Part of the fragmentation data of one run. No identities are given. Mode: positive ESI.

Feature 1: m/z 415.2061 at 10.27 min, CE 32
strong (>30%): 415.2070 397.1969
medium (5-30%): 379.1843
weak (<5%): 81.0693 147.9579

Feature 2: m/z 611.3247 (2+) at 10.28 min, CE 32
strong (>30%): 611.3252
medium (5-30%): 1199.6632 89.0597 133.0861 1200.6283
weak (<5%): 177.1129 87.0439 155.0709 152.8453 111.0441 409.1930 133.2858 99.0444 568.4865 91.9834 86.0961 550.8569 386.7859

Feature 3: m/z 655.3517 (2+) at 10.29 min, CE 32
strong (>30%): 655.3520
medium (5-30%): 1287.7028 1288.7084
weak (<5%): 133.0862 163.8214 143.0678 428.2939

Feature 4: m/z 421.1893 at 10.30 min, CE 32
strong (>30%): 389.1630 371.1529
medium (5-30%): 291.0891 273.0778 407.1714 265.0751 247.0648

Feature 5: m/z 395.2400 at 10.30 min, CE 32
strong (>30%): 395.2399
medium (5-30%): 377.1620 375.1724
weak (<5%): 279.0957 393.1845 355.1833 303.1896 172.0480 297.1096 357.1529 271.0903 116.9913 302.8097 99.0782

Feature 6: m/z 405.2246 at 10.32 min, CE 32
strong (>30%): 405.2279
medium (5-30%): 373.1966 387.1226 289.0515 307.0623 303.1569 263.0360 281.0472
weak (<5%): 335.1053 72.9373 317.0948 275.1150 369.1223 199.0093 217.0340 180.9950 355.1763 361.1113

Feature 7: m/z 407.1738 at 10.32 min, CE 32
strong (>30%): 389.1597 337.1320 291.0426 371.1484 345.1355
medium (5-30%): 319.1219 375.1937 185.0105 273.0753 203.0177 189.0039 363.1367 174.9879 170.9943 184.0037 355.1413 307.1675 223.0640 205.0517 306.1642 263.0505 251.0562 353.1364 321.0970 315.1154 207.0302 267.0924 241.0713

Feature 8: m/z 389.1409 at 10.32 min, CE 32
strong (>30%): 291.0905 371.1539 273.0796
medium (5-30%): 265.0740 247.0633 165.0227 56.9650 183.0329
weak (<5%): 309.1032 305.1061 185.0486

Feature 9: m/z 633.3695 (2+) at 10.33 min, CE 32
strong (>30%): 89.0598 133.0860 1243.6891
medium (5-30%): 177.1122 1244.6631 111.0439 113.0591 155.0703 95.0492 137.0602 131.0704 199.0960 99.0440 195.1230 331.1772 243.1236
weak (<5%): 287.1498

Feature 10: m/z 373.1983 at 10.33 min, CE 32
strong (>30%): 373.1983
weak (<5%): 355.1870

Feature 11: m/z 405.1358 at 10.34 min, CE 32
strong (>30%): 387.2151 373.1964 387.1236
medium (5-30%): 289.0508 307.0620 369.1161 355.1787 335.1033 303.1564

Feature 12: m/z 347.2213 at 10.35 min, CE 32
strong (>30%): 297.1849 315.1954 329.2118 279.1749 145.1012
medium (5-30%): 131.0858 213.1284 81.0700 93.0697 159.1174 143.0854 171.1171 95.0857 199.1121 157.1019 195.1173 129.0703 169.0998 107.0858 231.1396 85.0286 185.1326 173.0965 119.0859 185.0960 155.0860 261.1669 201.1272

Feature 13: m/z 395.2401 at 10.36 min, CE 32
strong (>30%): 377.1517
medium (5-30%): 377.2436 279.0957 355.1865 172.0476 116.9923 359.1556 323.1016 77.9686 375.1730
weak (<5%): 171.0384

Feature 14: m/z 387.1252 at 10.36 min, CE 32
strong (>30%): 387.1198
medium (5-30%): 369.1161 373.1866 204.9947 315.1046 271.0818 267.0450 220.9866
weak (<5%): 269.0630 355.1756 202.9765 72.9373 55.9347 277.0546 345.0751 279.0693 291.0737 192.9940 235.0038 145.0652 178.9802 208.9907 194.9740 229.0325 259.0417 273.0613 159.0811 317.0881

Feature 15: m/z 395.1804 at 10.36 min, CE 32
strong (>30%): 377.1629
medium (5-30%): 355.1883 172.0465 279.0967 116.9921 375.1743
weak (<5%): 359.1574 323.0985 77.9690

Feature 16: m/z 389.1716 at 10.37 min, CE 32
strong (>30%): 371.1526
medium (5-30%): 247.0637 353.1422 265.0746 329.1052 56.9651 327.1261
weak (<5%): 165.0221 179.0371

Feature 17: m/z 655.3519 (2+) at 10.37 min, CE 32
strong (>30%): 655.3516
medium (5-30%): 1287.7041 1288.7140
weak (<5%): 133.0860 163.8217 177.1125 143.0685

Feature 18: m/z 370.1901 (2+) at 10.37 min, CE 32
strong (>30%): 389.1636 315.1954 297.1850
medium (5-30%): 353.1419 213.1270 372.1542 390.1662 334.1689 279.1734 333.2069 316.2017 354.1481 171.0810 185.0974 81.0701 95.0855 105.0706 147.1156 389.2768
weak (<5%): 265.0766 329.1060 79.0546 201.1269 247.0660 199.1130

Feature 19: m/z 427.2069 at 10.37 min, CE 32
strong (>30%): 427.2097 395.1608 409.1475
medium (5-30%): 377.1644 359.1067 413.1429 341.1058
weak (<5%): 355.1903

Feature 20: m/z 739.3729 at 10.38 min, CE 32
strong (>30%): 389.1633 371.1528
medium (5-30%): 739.3725 247.0637 265.0743 353.1424

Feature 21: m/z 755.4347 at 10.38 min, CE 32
strong (>30%): 387.1252 405.1342
medium (5-30%): 369.1154 263.0368 386.1213 388.1277 281.0473
weak (<5%): 72.9371 389.1617

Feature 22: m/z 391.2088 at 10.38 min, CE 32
strong (>30%): 391.2129
medium (5-30%): 373.1584 377.1709
weak (<5%): 149.0237 359.1612 355.1508 319.1000 337.1141 267.0792 249.0642 187.0069 371.1545 248.0676 95.0857 186.0006 389.1579 295.0604 377.9468 291.0722 56.9653

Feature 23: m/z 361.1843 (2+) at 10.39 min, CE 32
strong (>30%): 371.1528 389.1630
medium (5-30%): 297.1842 353.1415 372.1556 315.1953 213.1279 163.1115 334.1678 279.1735 329.1021 390.1694
weak (<5%): 107.0851 171.0808 81.0700 201.1277 313.1483

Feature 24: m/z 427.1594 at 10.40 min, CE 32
strong (>30%): 395.1277 409.1483
medium (5-30%): 377.1610 359.1065 413.1449 341.1023 289.0569

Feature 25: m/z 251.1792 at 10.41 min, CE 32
strong (>30%): 195.1170 209.1329 181.1012 223.1490 167.0856
medium (5-30%): 183.1167 169.1017 155.0857 157.1011 233.1317 222.1424 171.1166 141.0694 145.1012 143.0855 197.1323 131.0857 129.0698 208.1241 81.0700 206.9806 119.0856 105.0699 196.1253 210.1404 95.0858 195.0808 91.0542

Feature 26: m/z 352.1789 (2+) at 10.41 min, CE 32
strong (>30%): 316.1988 334.2098 298.1881 371.1545
medium (5-30%): 99.0805 218.1266 81.0698 280.1758 214.1318 186.0996 232.1425 200.1155 202.1314 217.1225 133.0649 297.1833 100.0839 185.0960 213.1279 389.1632 231.1377 262.1670 82.0731 204.1097 69.0699
weak (<5%): 372.1589 201.1275 157.1006

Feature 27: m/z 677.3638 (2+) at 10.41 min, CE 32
strong (>30%): 677.3649
medium (5-30%): 1331.7335 1332.7356
weak (<5%): 133.0860 169.3234 169.3601

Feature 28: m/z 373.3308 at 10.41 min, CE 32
strong (>30%): 355.1917 93.2930 302.8015

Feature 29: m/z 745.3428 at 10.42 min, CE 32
strong (>30%): 395.1812
medium (5-30%): 377.1720

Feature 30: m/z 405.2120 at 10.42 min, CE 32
strong (>30%): 387.1248 369.1147
medium (5-30%): 263.0364 373.1903 281.0462 289.0508 72.9373 355.1755
weak (<5%): 307.0640 315.1036

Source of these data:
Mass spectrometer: Thermo Q Exactive HF-X Orbitrap
Run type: pooled QC
This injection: material: Seminal plasma; chromatography: Reversed phase; Acquity UPLC HSS T3 C18 (100 x 2.1mm, 1.8um)
Data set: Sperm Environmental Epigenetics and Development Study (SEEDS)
